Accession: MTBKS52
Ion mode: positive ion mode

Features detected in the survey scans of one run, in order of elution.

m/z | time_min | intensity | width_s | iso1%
229.148 | 1.55 | 6.6e1 | 5 | -
263.951 | 1.55 | 2.7e1 | 4 | -
139.997 | 1.55 | 1.9e1 | 2 | -
568.116 | 1.56 | 3.3e1 | 5 | 30
246.141 | 1.62 | 1.4e1 | 4 | -
228.965 | 1.64 | 3.4e1 | 5 | -
381.070 | 1.67 | 2.5e1 | 4 | -
113.961 | 1.67 | 2.6e1 | 14 | -
277.023 | 1.71 | 1.5e1 | 4 | -
158.957 | 1.73 | 4.4e1 | 13 | -
104.105 | 1.75 | 1.8e1 | 7 | -
524.190 | 1.77 | 2.4e1 | 10 | -
141.956 | 1.80 | 5.5e1 | 9 | -
696.069 | 1.81 | 7.0e1 | 5 | -
538.118 | 1.81 | 6.3e1 | 3 | -
568.128 | 1.81 | 2.7e1 | 5 | -
696.054 | 1.82 | 6.5e1 | 4 | 54
158.959 | 1.82 | 4.3e1 | 10 | -
229.148 | 1.85 | 8.3e1 | 7 | -
189.952 | 1.86 | 3.5e1 | 4 | -
524.183 | 1.86 | 2.6e1 | 6 | -
319.984 | 1.86 | 2.0e1 | 4 | -
119.045 | 1.87 | 5.1e1 | 3 | -
213.974 | 1.87 | 3.1e1 | 5 | -
205.032 | 1.87 | 2.5e1 | 5 | -
205.112 | 1.87 | 2.1e1 | 3 | -
289.968 | 1.88 | 8.4e1 | 5 | -
259.038 | 1.88 | 2.6e1 | 5 | -
381.077 | 1.88 | 1.7e1 | 3 | -
269.152 | 1.89 | 7.6e1 | 3 | -
666.056 | 1.89 | 7.3e1 | 3 | -
219.128 | 1.89 | 4.2e1 | 5 | -
298.557 | 1.89 | 3.9e1 | 4 | -
217.934 | 1.89 | 1.6e1 | 5 | -
124.046 | 1.89 | 1.4e1 | 5 | -
152.052 | 1.89 | 6.0e1 | 5 | -
130.043 | 1.89 | 5.1e1 | 4 | -
113.963 | 1.91 | 3.2e1 | 11 | -
205.025 | 1.92 | 1.9e1 | 6 | -
169.006 | 1.94 | 2.8e1 | 5 | -
